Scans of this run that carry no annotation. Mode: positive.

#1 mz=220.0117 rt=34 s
132.9794 100
163.0011 79
178.9848 69
104.9848 67
134.9950 66
153.0055 55
150.9899 39
102.9692 38
196.9953 30
161.0121 30
179.0223 25
84.9601 23
133.0174 7
130.9638 6
148.9742 6
104.9483 6
118.9638 6
114.9691 5
92.9486 4
122.9947 4
176.0213 3

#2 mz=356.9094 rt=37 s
90.9772 100
220.9344 90
288.9215 40

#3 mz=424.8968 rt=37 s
90.9771 100
220.9344 86
288.9214 48

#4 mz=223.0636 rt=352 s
223.0635 100
199.9969 37
176.9808 37
158.9725 24
140.9614 22
209.0121 20
149.0231 18
197.0659 15
159.0410 14
112.9672 12
171.0146 10
141.0305 9
207.0328 8
96.9726 7
194.9902 6
91.0576 6
173.1190 6
181.9877 5
192.9769 4
116.0532 4
117.0569 4

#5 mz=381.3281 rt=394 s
381.3293 100
145.0428 18
129.0480 12
363.3185 7
365.2984 3
131.0272 2
347.2916 2
147.0229 1
345.6549 1
259.0016 1

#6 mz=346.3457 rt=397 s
346.3469 100
91.0548 70
254.2836 13
307.7309 4
307.7604 4
76.9339 3
95.0163 3
76.9303 2
149.0089 2
105.0735 2
135.9214 2

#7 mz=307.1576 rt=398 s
229.0016 100
307.1563 62
214.9856 49
257.0321 38
247.0117 27
225.0431 20
213.0060 19
255.0533 18
241.0374 15
239.0588 15
232.9954 14
198.9912 14
197.0121 12
76.9364 9
275.0429 7
76.9323 7
274.0715 7
158.1515 6

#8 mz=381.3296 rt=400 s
381.3293 100
145.0428 15
129.0479 14
363.3193 7
365.2962 3
347.2879 3
131.0271 2
307.7216 2
147.0219 2
76.9319 1
76.9275 1
307.6829 1
113.0170 1
242.0576 1
345.2714 1
236.0109 1
109.1016 1
77.9223 1

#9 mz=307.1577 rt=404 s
229.0014 100
307.1568 51
214.9858 48
257.0325 37
213.0065 27
247.0112 26
255.0527 23
239.0594 20
232.9953 20
197.0114 18
225.0424 17
241.0379 11
198.9910 10
283.0852 9
230.9807 9
109.1015 9
267.0909 7
248.9906 6
76.9357 6
217.0016 6
210.9905 6
275.0435 5

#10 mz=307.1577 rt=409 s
229.0014 100
214.9860 46
307.1571 44
213.0067 31
247.0124 27
257.0325 26
239.0579 23
255.0535 22
225.0432 16
197.0116 14
241.0379 14
232.9968 13
198.9911 12
230.9805 11
267.0898 7
283.0854 5
252.0169 4
210.9914 4
248.9911 4
275.0411 4
231.0179 3

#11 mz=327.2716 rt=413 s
95.0163 100
327.2728 43
77.0060 33
118.0322 13
95.0863 5
97.1019 4
309.2624 4
109.1018 4
81.0707 3
109.0321 3
83.0862 3

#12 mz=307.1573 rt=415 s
229.0016 100
307.1572 54
214.9856 45
213.0065 33
257.0323 26
255.0540 24
247.0122 23
239.0587 20
197.0118 18
232.9961 16
241.0378 14
225.0426 13
267.0898 12
198.9907 11
230.9812 11
283.0850 8
275.0443 6
252.0191 5
248.9922 5
149.0236 5
210.9911 5

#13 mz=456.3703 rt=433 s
171.0140 100
197.0660 49
433.3532 30
155.0190 20
153.0035 19
179.0556 12
194.0312 5
391.3058 5
220.0825 5

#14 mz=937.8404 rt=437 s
171.0139 100
643.5892 21
155.0189 17
153.0033 17
117.0369 13
391.3058 10
447.3324 7
195.0502 6
194.0301 6
95.0163 6
135.0471 5
185.0299 5
625.5594 4
937.8423 3

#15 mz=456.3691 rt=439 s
171.0139 100
197.0660 43
433.3528 27
155.0190 21
153.0033 19
179.0551 11
391.3066 5
194.0302 5
137.0087 4
220.0816 4

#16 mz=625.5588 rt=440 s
117.0369 100
135.0473 21
95.0164 20
99.0265 7
95.0859 7
77.0059 5
307.7857 5
307.8166 5
76.9479 5
118.0322 4
109.1014 3
569.5274 3

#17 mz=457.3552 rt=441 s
457.3501 100
171.0140 29
172.0137 13
197.0660 11
434.3543 11
198.0671 6
155.0193 6
153.0031 5
307.7544 3
179.0554 2
154.0031 2
156.0188 2
307.7903 2
76.9338 1
220.0824 1
221.0825 1
307.8199 1
76.9392 1
382.8333 1
370.2307 1
178.0371 1
76.9488 1

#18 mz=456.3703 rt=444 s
171.0139 100
197.0660 50
433.3526 27
153.0033 21
155.0190 20
179.0555 11
194.0301 5
137.0082 4
391.3047 3
220.0820 3

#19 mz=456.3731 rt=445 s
171.0139 100
197.0660 44
433.3525 27
153.0034 23
155.0190 19
179.0554 10
194.0295 5
220.0824 4
391.3041 4
137.0085 3

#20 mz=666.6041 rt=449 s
171.0139 100
155.0190 21
391.3055 19
153.0034 19
643.5872 17
194.0298 7
407.3015 4

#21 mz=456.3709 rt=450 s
171.0139 100
197.0659 43
433.3528 27
153.0033 20
155.0191 18
179.0552 11
194.0302 4
137.0081 4
391.3062 4
220.0821 3

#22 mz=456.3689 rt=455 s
171.0139 100
197.0659 46
433.3527 30
153.0034 21
155.0190 19
179.0554 10
194.0298 6
391.3054 6
220.0824 4
137.0083 3

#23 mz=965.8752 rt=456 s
171.0140 100
643.5878 26
155.0189 19
153.0032 15
391.3055 14
195.0510 8
447.3326 8
194.0299 6
185.0299 3

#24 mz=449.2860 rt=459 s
381.2976 100
90.9771 59
307.8318 14
307.8636 8
76.9634 5
307.8932 5
233.2282 5
76.9596 4
307.7858 4
159.9375 4
80.0627 4

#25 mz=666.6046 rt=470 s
171.0140 100
155.0191 23
153.0034 19
391.3061 19
643.5888 14
194.0302 6
407.3014 4
137.0084 3

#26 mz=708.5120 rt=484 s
495.2657 100
439.2027 55
607.3918 54
551.3302 49
663.4543 36
383.1406 30
327.0767 10
311.3168 4

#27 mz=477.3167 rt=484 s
409.3288 100
90.9772 61
307.7827 12
307.8231 10
307.8519 7
76.9527 7
76.9568 6
416.1946 5
76.9412 5
153.9411 4
76.9472 4
76.9321 3

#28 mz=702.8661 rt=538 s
226.9515 100
158.9642 45
90.9772 39
362.9265 18
430.9135 5
307.9228 5
294.9392 4
307.8913 4

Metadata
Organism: Pseudomonas sp.
MS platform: Q-Exactive
Strain: SBMP6
Project: Non-targted MS/MS Natural Product Screening of Pseudomonas strains
Repository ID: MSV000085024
